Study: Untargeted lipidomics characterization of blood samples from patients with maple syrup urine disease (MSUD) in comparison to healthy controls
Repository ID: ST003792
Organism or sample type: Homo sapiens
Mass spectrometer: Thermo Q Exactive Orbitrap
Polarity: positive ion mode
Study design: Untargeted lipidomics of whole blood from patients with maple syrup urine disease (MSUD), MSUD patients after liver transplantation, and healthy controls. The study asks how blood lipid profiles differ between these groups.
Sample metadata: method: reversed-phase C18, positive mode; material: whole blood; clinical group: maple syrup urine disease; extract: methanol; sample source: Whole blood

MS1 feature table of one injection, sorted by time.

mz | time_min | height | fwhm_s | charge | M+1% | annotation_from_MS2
809.6500 | 3.08 | 8.2e5 | 5 | - | - |
684.2000 | 3.08 | 5.9e5 | 5 | 1 | 51 |
825.6183 | 3.08 | 3.2e5 | 8 | - | - |
839.6972 | 3.10 | 1.8e7 | 5 | 1 | 55 | SM 44:3;O2, C49H95N2O6P [M+H]+
806.6032 | 3.10 | 2.4e6 | 5 | 1 | 47 |
1136.7993 | 3.10 | 1.9e6 | 5 | 1 | 60 |
876.6809 | 3.10 | 1.7e6 | 5 | 1 | 61 |
756.5883 | 3.10 | 1.5e6 | 5 | 1 | 47 |
623.6183 | 3.10 | 1.4e6 | 4 | - | - |
826.6640 | 3.10 | 1.1e6 | 5 | - | - |
832.6188 | 3.10 | 1.0e6 | 4 | - | - |
771.6358 | 3.10 | 8.8e5 | 8 | - | - |
791.6849 | 3.10 | 8.1e5 | 6 | - | - |
842.6601 | 3.10 | 6.2e5 | 6 | - | - | PC 40:2, C48H92NO8P [M+H]+
1353.8930 | 3.10 | 3.2e5 | 6 | - | - |
801.6826 | 3.12 | 5.3e7 | 4 | 1 | 50 |
827.6979 | 3.12 | 9.5e6 | 5 | - | - |
624.2346 | 3.12 | 2.4e6 | 5 | 1 | 57 |
831.6924 | 3.12 | 1.8e6 | 4 | - | - |
833.7069 | 3.12 | 1.3e6 | 6 | 1 | 49 |
823.6639 | 3.12 | 1.1e6 | 4 | - | - |
627.2326 | 3.12 | 4.0e5 | 4 | - | - |
868.6759 | 3.12 | 3.9e5 | 5 | - | - |
587.5452 | 3.12 | 3.4e5 | 5 | - | - |
974.7472 | 3.14 | 3.0e6 | 5 | 1 | 63 |
808.6192 | 3.14 | 3.0e6 | 5 | 1 | 50 |
776.6512 | 3.14 | 2.1e6 | 5 | 1 | 49 |
662.5705 | 3.14 | 1.5e6 | 5 | 1 | 46 |
1367.9111 | 3.14 | 1.2e6 | 5 | - | - |
1384.9361 | 3.14 | 5.6e5 | 8 | - | - |
339.2886 | 3.14 | 5.5e5 | 5 | - | - |
902.6987 | 3.14 | 3.6e5 | 5 | 1 | 55 |
313.2728 | 3.14 | 3.1e5 | 6 | - | - |
815.6977 | 3.16 | 4.4e8 | 4 | 1 | 53 |
646.6116 | 3.16 | 1.4e7 | 4 | 1 | 48 |
638.5703 | 3.16 | 3.9e6 | 4 | 1 | 43 | DG 36:2, C39H72O5 [M+NH4]+
620.5963 | 3.16 | 3.8e6 | 4 | - | - | Cer 40:2;O2, C40H77NO3 [M+H]+
628.6009 | 3.16 | 3.5e6 | 4 | 1 | 46 | Cer 42:3;O2, C42H79NO3 [M+H-H2O]+
878.6971 | 3.16 | 2.9e6 | 6 | 1 | 58 |
853.6525 | 3.16 | 2.0e6 | 5 | 1 | 45 |
